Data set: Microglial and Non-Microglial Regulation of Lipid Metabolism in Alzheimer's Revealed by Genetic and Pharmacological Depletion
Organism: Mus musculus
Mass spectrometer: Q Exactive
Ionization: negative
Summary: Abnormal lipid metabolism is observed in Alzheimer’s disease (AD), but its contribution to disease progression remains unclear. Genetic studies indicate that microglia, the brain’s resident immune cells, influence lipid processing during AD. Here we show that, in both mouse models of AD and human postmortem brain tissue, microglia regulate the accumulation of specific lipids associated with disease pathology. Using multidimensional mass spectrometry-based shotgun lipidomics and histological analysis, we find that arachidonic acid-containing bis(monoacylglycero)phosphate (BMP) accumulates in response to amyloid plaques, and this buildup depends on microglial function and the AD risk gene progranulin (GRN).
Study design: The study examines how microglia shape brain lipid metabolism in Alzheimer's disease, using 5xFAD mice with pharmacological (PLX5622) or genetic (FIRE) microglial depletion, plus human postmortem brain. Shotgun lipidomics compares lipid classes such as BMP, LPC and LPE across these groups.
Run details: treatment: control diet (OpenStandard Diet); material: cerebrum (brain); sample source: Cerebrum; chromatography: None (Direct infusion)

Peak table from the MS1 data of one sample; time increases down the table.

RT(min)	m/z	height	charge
0.27	715.425	1.0e4	-
0.29	916.919	1.1e4	-
0.30	769.500	1.4e4	-
0.30	626.967	1.2e4	-
0.30	581.292	1.1e4	-
0.30	642.448	1.4e4	-
0.30	765.565	1.3e4	-
0.30	807.498	1.3e4	-
0.30	800.542	1.1e4	-
0.30	802.956	9.7e3	-
0.30	902.951	9.7e3	-
0.30	751.436	9.3e3	-
0.31	805.577	1.6e4	-
0.31	802.558	1.4e4	-
0.31	966.915	1.3e4	-
0.31	619.915	1.3e4	-
0.31	738.503	1.3e4	-
0.31	623.295	1.2e4	-
0.31	618.404	1.2e4	-
0.31	569.331	1.1e4	-
0.31	850.550	9.9e3	-
0.31	993.421	9.7e3	-
0.31	676.963	9.3e3	-
0.31	611.451	9.0e3	-
0.32	583.404	1.4e4	-
0.32	711.365	1.3e4	-
0.32	758.531	1.1e4	-
0.32	650.401	9.9e3	-
0.32	552.271	9.5e3	-
0.35	645.347	1.2e4	-
0.35	766.412	8.6e3	-
0.35	866.502	8.1e3	-
0.36	625.952	2.1e4	-
0.36	690.462	1.5e4	-
0.36	621.123	1.5e4	-
0.36	701.440	1.5e4	-
0.36	853.948	1.3e4	-
0.36	651.442	1.3e4	-
0.36	574.974	1.2e4	-
0.36	674.968	1.2e4	-
0.36	658.379	1.2e4	-
0.36	746.947	1.1e4	-
0.36	975.422	1.1e4	-
0.36	893.931	1.1e4	-
0.36	587.970	1.1e4	-
0.36	671.461	1.0e4	-
0.36	716.520	1.0e4	-
0.36	645.385	9.8e3	-
0.37	642.961	1.3e4	-
0.37	809.551	1.2e4	-
0.37	679.358	9.3e3	-
0.37	628.412	1.4e4	-
0.37	691.455	9.7e3	-
0.38	792.438	1.5e4	-
0.38	685.446	9.4e3	-
0.39	918.945	7.3e3	-
0.41	643.470	9.6e3	-
0.41	683.936	9.1e3	-
0.42	577.372	8.1e3	-
0.43	860.432	1.0e4	-
0.43	711.901	7.3e3	-
0.44	878.601	9.8e3	-
0.46	875.430	2.1e4	-
0.46	569.331	1.3e4	-
0.46	606.887	1.1e4	-
0.47	735.399	1.9e4	-
0.47	597.448	1.8e4	-
0.47	657.532	1.6e4	-
0.47	651.947	1.5e4	-
0.47	574.974	1.5e4	-
0.47	568.450	1.5e4	-
0.47	730.530	1.2e4	-
0.47	910.551	1.0e4	-
0.48	579.409	1.5e4	-
0.48	827.941	1.3e4	-
0.48	552.271	1.1e4	-
0.49	765.565	1.6e4	-
0.49	602.316	1.6e4	-
0.49	704.959	1.5e4	-
0.49	738.504	1.5e4	-
0.49	623.435	1.4e4	-
0.49	629.372	1.3e4	-
0.49	728.903	1.2e4	-
0.49	830.532	1.1e4	-
0.49	687.496	1.0e4	-
0.50	623.351	2.0e4	-
0.50	884.090	1.8e4	-
0.50	778.557	1.8e4	-
0.50	619.398	1.3e4	-
0.50	581.476	1.2e4	-
0.50	692.958	1.2e4	-
0.50	734.488	1.1e4	-
0.50	891.640	1.1e4	-
0.50	563.369	1.0e4	-
0.50	575.232	9.1e3	-
0.51	993.924	2.1e4	-
0.51	950.081	2.0e4	-
0.51	701.510	1.7e4	-
0.51	651.627	1.6e4	-
0.51	611.435	1.6e4	-
0.51	583.404	1.5e4	-
0.51	984.083	1.5e4	-
0.51	854.932	1.5e4	-
0.51	565.437	1.3e4	-
0.51	567.534	1.3e4	-
0.51	598.495	1.2e4	-
0.51	919.940	1.2e4	-
0.51	778.573	1.2e4	-
0.51	643.947	1.1e4	-
0.51	757.382	1.1e4	-
0.51	622.357	2.2e4	-
0.51	629.352	2.1e4	-
0.51	748.524	1.9e4	1
0.51	770.525	1.9e4	-
0.51	581.293	1.9e4	-
0.51	642.477	1.9e4	-
0.51	879.498	1.9e4	-
0.51	623.524	1.7e4	-
0.51	820.930	1.7e4	-
0.51	607.360	1.6e4	-
0.51	645.910	1.6e4	-
0.51	691.455	1.6e4	-
0.51	744.552	1.5e4	-
0.51	647.429	1.5e4	-
0.51	750.417	1.5e4	-
0.51	862.607	1.4e4	-
0.51	878.602	1.4e4	-
0.51	567.409	1.4e4	-
0.51	646.437	1.4e4	-
0.51	975.421	1.3e4	-
0.51	645.385	1.3e4	-
0.51	906.632	1.3e4	-
0.51	639.482	1.3e4	-
0.51	642.961	1.3e4	-
0.51	625.466	1.3e4	-
0.51	761.949	1.3e4	-
0.51	809.514	1.3e4	-
0.51	569.368	1.3e4	-
0.51	802.956	1.2e4	-
0.51	746.947	1.1e4	-
0.51	746.486	1.1e4	-
0.51	718.440	1.0e4	-
0.53	757.936	2.1e4	-
0.53	764.522	1.8e4	-
0.53	564.343	1.7e4	-
0.53	784.936	1.6e4	-
0.53	792.543	1.3e4	-
0.53	628.413	1.3e4	-
0.54	643.553	2.2e4	-
0.54	984.818	2.1e4	-
0.54	722.512	2.0e4	-
0.54	766.412	1.9e4	-
0.54	842.430	1.8e4	-
0.54	807.931	1.8e4	-
0.54	667.514	1.8e4	-
0.54	944.803	1.7e4	-
0.54	639.320	1.7e4	-
0.54	711.366	1.6e4	-
0.54	844.640	1.6e4	-
0.54	650.402	1.5e4	-
0.54	570.963	1.4e4	-
0.54	731.237	1.4e4	-
0.54	569.404	1.4e4	-
0.54	684.475	1.3e4	-
0.54	651.443	1.2e4	-
0.55	617.353	1.1e4	-
0.55	559.310	1.0e4	-
0.58	695.907	1.3e4	-
0.58	754.939	9.8e3	-
0.58	655.461	8.9e3	-
0.58	875.430	7.9e3	-
0.60	658.937	2.3e4	-
0.60	833.927	1.8e4	-
0.60	653.497	1.5e4	-
0.60	581.513	1.5e4	-
0.60	766.412	1.5e4	-
0.60	853.949	1.4e4	-
0.60	826.877	1.3e4	-
0.60	653.962	1.2e4	-
0.60	917.924	1.1e4	-
0.60	711.902	1.1e4	-
0.60	659.363	1.1e4	-
0.60	611.451	1.1e4	-
0.60	906.632	1.1e4	-
0.61	805.577	1.6e4	-
0.61	578.913	1.3e4	-
0.61	786.562	1.2e4	-
0.61	618.405	1.1e4	-
0.61	709.560	1.0e4	-
0.62	860.433	1.4e4	-
0.62	645.347	1.2e4	-
0.62	819.946	1.1e4	-
0.62	841.532	1.1e4	-
0.62	825.434	1.1e4	-
0.62	619.398	1.1e4	-
0.63	592.451	1.4e4	-
0.63	641.461	9.9e3	-
0.64	711.365	1.2e4	-
0.64	716.520	1.1e4	-
0.64	823.579	9.4e3	-
0.64	673.552	9.4e3	-
0.64	743.940	1.6e4	-
0.64	601.514	1.3e4	-
0.64	596.620	8.7e3	-
0.64	818.839	7.4e3	-
0.65	737.493	1.1e4	-
0.66	940.826	8.2e3	-
0.68	575.232	7.6e3	-
0.68	557.294	7.6e3	-
0.68	742.955	7.3e3	-
0.69	600.381	1.8e4	-
0.69	602.316	1.5e4	-
0.69	748.523	1.2e4	-
0.69	653.961	1.1e4	-
0.69	858.469	1.0e4	-
0.69	746.485	9.5e3	-
0.69	736.484	8.3e3	-
0.69	748.483	7.8e3	2
0.69	887.476	7.8e3	-
0.69	751.436	7.6e3	-
0.75	619.915	2.1e4	-
0.75	582.643	1.5e4	-
0.75	643.947	1.4e4	-
0.75	593.951	1.3e4	-
0.75	966.916	1.1e4	-
0.75	600.704	1.1e4	-
0.75	761.898	1.0e4	-
0.76	658.938	1.9e4	-
0.76	833.927	1.6e4	-
0.76	950.920	1.3e4	-
0.76	659.363	1.3e4	-
0.76	598.495	1.2e4	-
0.76	863.562	1.1e4	-
0.76	893.931	1.1e4	-
0.76	624.971	1.0e4	-
0.76	639.320	9.2e3	-
0.77	692.444	2.0e4	-
0.77	933.920	1.6e4	-
0.77	733.933	1.5e4	-
0.77	750.418	1.5e4	-
0.77	623.596	1.3e4	-
0.77	635.448	1.2e4	-
0.77	709.559	1.0e4	-
0.77	654.464	8.3e3	-
0.78	602.410	1.9e4	-
0.78	768.954	1.8e4	-
0.78	559.455	1.7e4	-
0.78	581.513	1.4e4	-
0.78	860.433	1.4e4	-
0.78	653.497	1.4e4	-
0.78	603.403	1.3e4	-
0.78	623.523	1.1e4	-
0.78	820.948	1.1e4	-
0.78	800.542	1.1e4	-
0.78	608.941	9.8e3	-
0.78	736.391	9.8e3	-
0.78	809.515	1.3e4	-
0.80	911.889	8.7e3	-
0.81	569.331	1.3e4	-
0.83	679.358	2.0e4	-
0.83	578.649	1.9e4	-
0.83	713.271	1.4e4	-
0.83	612.097	1.4e4	-
0.83	631.370	1.1e4	-
0.83	639.482	1.1e4	-
0.84	907.925	2.2e4	-
0.84	625.952	2.2e4	-
0.84	674.947	2.1e4	-
0.84	844.641	2.1e4	-
0.84	972.831	2.1e4	-
0.84	896.979	1.9e4	-
0.84	943.425	1.9e4	-
0.84	567.461	1.9e4	-
0.84	739.379	1.9e4	-
0.84	704.959	1.9e4	2
0.84	588.678	1.8e4	-
0.84	766.412	1.8e4	-
0.84	645.952	1.7e4	-
0.84	659.401	1.6e4	-
0.84	598.707	1.6e4	-
0.84	645.910	1.6e4	-
0.84	651.947	1.5e4	-
0.84	753.955	1.5e4	-
0.84	623.351	1.3e4	-
0.84	860.635	1.2e4	-
0.84	709.559	1.2e4	-
0.84	617.353	1.2e4	-
0.84	818.839	1.2e4	-
0.84	820.930	1.0e4	-
0.85	880.941	2.3e4	-
0.85	906.631	2.3e4	-
0.85	595.492	2.2e4	-
0.85	834.620	2.2e4	-
0.85	836.942	2.2e4	-
0.85	728.558	2.2e4	-
0.85	778.557	2.1e4	-
0.85	736.484	2.1e4	1
0.85	572.351	2.0e4	-
0.85	570.617	2.0e4	-
0.85	816.573	2.0e4	-
0.85	862.651	1.9e4	-
0.85	764.521	1.9e4	1
0.85	685.487	1.9e4	-
0.85	614.397	1.8e4	-
0.85	598.495	1.8e4	-
0.85	738.958	1.8e4	-
0.85	615.336	1.8e4	-
0.85	744.552	1.8e4	-
0.85	603.424	1.8e4	-
0.85	570.963	1.7e4	-
0.85	742.442	1.7e4	-
0.85	828.514	1.6e4	-
0.85	705.432	1.6e4	-
0.85	681.471	1.6e4	-
0.85	765.565	1.6e4	-
0.85	742.537	1.6e4	-
0.85	711.365	1.6e4	-
0.85	569.403	1.6e4	-
0.85	795.441	1.5e4	-
0.85	564.342	1.5e4	-
0.85	692.958	1.5e4	-
0.85	625.466	1.5e4	-
0.85	586.495	1.5e4	-
0.85	904.615	1.5e4	3
0.85	842.431	1.4e4	-
0.85	667.513	1.4e4	-
0.85	769.501	1.4e4	-
0.85	600.381	1.4e4	-
0.85	878.601	1.4e4	-
0.85	569.367	1.3e4	-
0.85	700.526	1.3e4	-
0.85	681.528	1.3e4	-
0.85	862.606	1.3e4	-
0.85	812.541	1.3e4	-
0.85	821.538	1.2e4	-
0.85	581.476	1.2e4	-
0.85	716.521	1.2e4	-
0.85	866.502	1.2e4	-
0.85	600.255	1.2e4	-
0.85	758.531	1.2e4	-
0.85	623.523	1.2e4	-
0.85	577.372	1.1e4	-
0.85	750.498	1.0e4	-
0.85	982.843	9.8e3	-
0.85	840.529	2.3e4	-
0.85	608.283	2.2e4	-
0.85	888.555	2.0e4	-
0.85	737.994	1.9e4	-
0.85	631.331	1.9e4	-
0.85	590.675	1.8e4	-
0.85	784.936	1.7e4	-
0.85	668.444	1.7e4	-
0.85	674.482	1.7e4	-
0.85	650.401	1.7e4	-
0.85	887.475	1.7e4	-
0.85	602.316	1.7e4	-
0.85	642.961	1.6e4	-
0.85	802.557	1.6e4	-
0.85	916.852	1.6e4	-
0.85	826.513	1.6e4	-
0.85	581.965	1.5e4	-
0.85	642.428	1.5e4	-
0.85	757.383	1.5e4	-
0.85	729.441	1.4e4	-
0.85	850.550	1.3e4	-
0.85	814.558	1.3e4	-
0.85	761.492	1.3e4	-
0.85	563.369	1.3e4	-
0.85	719.397	1.2e4	-
0.92	624.970	5.5e3	-
0.92	792.438	2.2e4	-
0.92	653.497	1.6e4	-
0.92	733.933	1.4e4	-
0.92	826.877	1.1e4	-
0.92	727.443	1.1e4	-
0.92	749.492	1.1e4	-
0.92	741.380	9.6e3	-
0.92	593.285	9.2e3	-
0.94	809.876	8.5e3	-
0.94	959.866	6.1e3	-
0.95	586.592	1.2e4	-
0.95	739.001	1.0e4	-
0.96	708.945	2.3e4	-
0.96	738.958	1.6e4	-
0.96	568.450	1.5e4	-
0.96	749.993	1.1e4	-
0.99	904.946	2.3e4	-
0.99	670.957	1.9e4	-
0.99	681.471	1.8e4	-
0.99	625.952	1.8e4	-
0.99	586.495	1.7e4	-
0.99	623.295	1.7e4	-
0.99	744.460	1.7e4	-
0.99	559.455	1.5e4	-
0.99	628.412	1.5e4	2
0.99	623.596	1.4e4	-
0.99	716.520	1.3e4	-
0.99	917.924	1.2e4	-
0.99	594.623	1.2e4	-
0.99	841.532	1.1e4	-
